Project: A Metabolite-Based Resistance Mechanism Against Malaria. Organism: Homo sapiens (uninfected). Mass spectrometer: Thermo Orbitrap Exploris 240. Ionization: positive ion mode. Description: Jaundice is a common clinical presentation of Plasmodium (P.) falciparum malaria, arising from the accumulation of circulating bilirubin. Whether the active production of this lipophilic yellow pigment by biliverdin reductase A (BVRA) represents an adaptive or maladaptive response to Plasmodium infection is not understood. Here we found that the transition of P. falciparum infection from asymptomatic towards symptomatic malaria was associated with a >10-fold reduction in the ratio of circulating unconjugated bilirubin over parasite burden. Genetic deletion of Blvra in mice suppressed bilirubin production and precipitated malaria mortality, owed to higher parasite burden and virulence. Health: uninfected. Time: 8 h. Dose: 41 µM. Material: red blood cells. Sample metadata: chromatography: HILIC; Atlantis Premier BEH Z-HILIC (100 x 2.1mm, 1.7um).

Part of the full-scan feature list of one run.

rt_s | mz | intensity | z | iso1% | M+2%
948 | 805.7403 | 3.7e5 | - | - | -
948 | 838.2187 | 3.4e5 | - | - | -
948 | 893.4691 | 3.4e5 | - | - | -
948 | 802.2595 | 3.3e5 | - | - | -
948 | 836.9417 | 2.8e5 | - | - | -
948 | 795.4720 | 2.2e5 | - | - | -
948 | 839.3870 | 2.2e5 | - | - | -
948 | 837.3286 | 1.5e5 | - | - | -
948 | 843.1642 | 1.3e5 | - | - | -
949 | 891.5283 | 4.8e5 | - | - | -
949 | 889.7630 | 4.7e5 | - | - | -
949 | 889.9984 | 4.5e5 | - | - | -
949 | 892.9381 | 4.1e5 | - | - | -
949 | 307.0828 | 4.0e5 | - | - | -
949 | 759.6518 | 4.0e5 | - | - | -
949 | 844.4400 | 3.9e5 | - | - | -
949 | 850.5588 | 3.5e5 | - | - | -
949 | 896.7021 | 3.5e5 | - | - | -
949 | 858.4495 | 3.4e5 | - | - | -
949 | 890.2342 | 3.1e5 | - | - | -
949 | 172.1329 | 3.1e5 | - | - | -
949 | 503.3180 | 3.0e5 | - | - | -
949 | 844.1623 | 2.9e5 | - | - | -
949 | 888.8801 | 2.9e5 | - | - | -
949 | 889.1746 | 2.8e5 | - | - | -
949 | 798.4207 | 2.7e5 | - | - | -
949 | 886.4092 | 2.4e5 | - | - | -
949 | 890.2935 | 2.4e5 | - | - | -
949 | 887.1739 | 2.2e5 | - | - | -
949 | 759.7514 | 2.1e5 | - | - | -
949 | 798.6318 | 1.9e5 | - | - | -
949 | 721.5742 | 1.8e5 | - | - | -
949 | 758.4510 | 1.8e5 | - | - | -
949 | 884.9375 | 1.5e5 | - | - | -
950 | 889.9392 | 4.6e5 | - | - | -
950 | 893.2937 | 4.5e5 | - | - | -
950 | 795.0503 | 4.4e5 | - | - | -
950 | 858.3369 | 4.2e5 | - | - | -
950 | 885.6313 | 4.1e5 | - | - | -
950 | 888.4684 | 3.3e5 | 1 | 64 | -
